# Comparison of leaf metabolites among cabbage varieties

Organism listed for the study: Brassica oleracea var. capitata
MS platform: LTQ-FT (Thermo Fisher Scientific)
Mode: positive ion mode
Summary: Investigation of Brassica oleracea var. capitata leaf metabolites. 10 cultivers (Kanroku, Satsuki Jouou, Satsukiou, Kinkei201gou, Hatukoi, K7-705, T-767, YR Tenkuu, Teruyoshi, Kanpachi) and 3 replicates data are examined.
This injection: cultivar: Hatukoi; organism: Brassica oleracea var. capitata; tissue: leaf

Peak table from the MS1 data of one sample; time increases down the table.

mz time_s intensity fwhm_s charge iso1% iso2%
1395.978 2745 9.4e3 14 - - -
647.392 2747 1.0e4 20 - - -
810.958 2747 8.9e3 17 - - -
382.029 2750 2.9e4 19 - - -
708.485 2750 1.3e4 42 - - -
1147.758 2750 8.9e3 17 - - -
345.282 2752 1.5e4 12 - - -
850.544 2752 1.2e4 44 - - -
609.238 2752 8.5e3 59 - - -
540.622 2752 7.3e3 69 - - -
609.269 2754 3.0e4 25 - - -
702.214 2754 1.5e4 21 - - -
376.021 2756 1.7e4 17 - - -
1101.632 2756 1.5e4 61 - - -
641.271 2758 1.5e4 125 - - -
1060.514 2758 1.2e4 17 - - -
377.047 2758 1.1e4 12 - - -
856.505 2758 1.1e4 29 - - -
1295.767 2758 1.0e4 16 - - -
710.472 2758 9.4e3 19 - - -
223.524 2758 8.2e3 10 - - -
707.436 2760 1.9e4 12 - - -
702.523 2760 7.6e3 44 - - -
541.616 2762 1.1e4 29 - - -
610.305 2762 8.5e3 17 - - -
1132.740 2764 4.6e4 867 - - -
711.482 2764 2.2e4 48 - - -
686.499 2764 9.7e3 38 - - -
709.457 2764 9.0e3 15 - - -
1084.690 2766 8.5e3 19 - - -
378.018 2768 1.5e4 61 - - -
1119.768 2768 1.1e4 52 - - -
704.511 2768 1.0e4 37 - - -
810.939 2770 1.0e4 27 - - -
1153.158 2770 9.9e3 13 - - -
1106.675 2770 9.8e3 19 - - -
596.475 2773 1.4e4 55 - - -
829.579 2773 8.7e3 17 - - -
397.383 2775 1.5e4 30 - - -
811.382 2775 1.0e4 11 - - -
726.377 2775 8.0e3 17 - - -
705.526 2777 1.8e4 92 - - -
825.548 2779 1.4e4 46 - - -
716.524 2779 1.3e4 82 - - -
700.499 2779 8.7e3 21 - - -
672.467 2781 1.1e4 55 - - -
223.527 2781 1.0e4 15 - - -
308.000 2785 2.9e4 32 - - -
541.281 2785 2.8e4 65 - - -
309.997 2785 2.3e4 68 - - -
327.271 2787 2.3e4 83 - - -
266.232 2787 2.1e4 21 - - -
708.437 2787 9.8e3 69 - - -
872.527 2787 8.9e3 23 - - -
376.021 2790 1.7e4 21 - - -
1146.754 2790 1.2e4 60 - - -
824.544 2792 2.3e4 83 - - -
1219.779 2792 2.2e4 21 1 43 -
610.296 2792 9.8e3 11 - - -
812.420 2792 9.5e3 25 - - -
724.477 2792 9.2e3 14 - - -
610.306 2792 7.4e3 25 - - -
608.267 2794 7.1e3 21 - - -
1140.702 2794 7.1e3 23 - - -
757.558 2796 2.2e4 101 - - -
236.180 2796 1.8e4 99 - - -
1123.534 2796 9.4e3 73 - - -
1020.754 2796 8.5e3 21 - - -
1495.778 2798 1.7e4 39 - - -
818.914 2798 1.3e4 38 - - -
696.468 2798 1.0e4 49 - - -
707.450 2798 1.0e4 14 - - -
728.508 2798 9.5e3 19 - - -
1115.846 2798 7.8e3 12 - - -
308.000 2800 3.2e4 23 - - -
742.539 2800 1.6e4 94 - - -
253.086 2800 1.4e4 23 - - -
712.487 2804 1.3e4 50 - - -
1119.767 2804 1.1e4 18 - - -
725.442 2804 7.2e3 18 - - -
1123.717 2806 3.6e4 25 - - -
376.022 2806 2.1e4 14 - - -
266.232 2808 2.1e4 13 - - -
740.523 2808 2.0e4 57 - - -
729.446 2808 1.2e4 52 - - -
669.449 2808 1.2e4 96 - - -
1101.614 2810 1.6e4 140 1 77 -
728.507 2810 8.0e3 15 - - -
713.512 2812 1.5e4 43 - - -
1125.608 2812 1.2e4 29 - - -
311.994 2812 1.1e4 62 - - -
688.489 2812 9.3e3 19 - - -
382.039 2812 8.1e3 17 - - -
628.171 2812 7.3e3 25 - - -
712.467 2814 1.3e4 103 - - -
235.165 2814 7.3e3 27 - - -
723.459 2816 1.1e4 29 - - -
756.516 2816 1.0e4 37 - - -
1021.766 2818 9.0e3 47 - - -
1134.747 2821 1.5e4 118 - - -
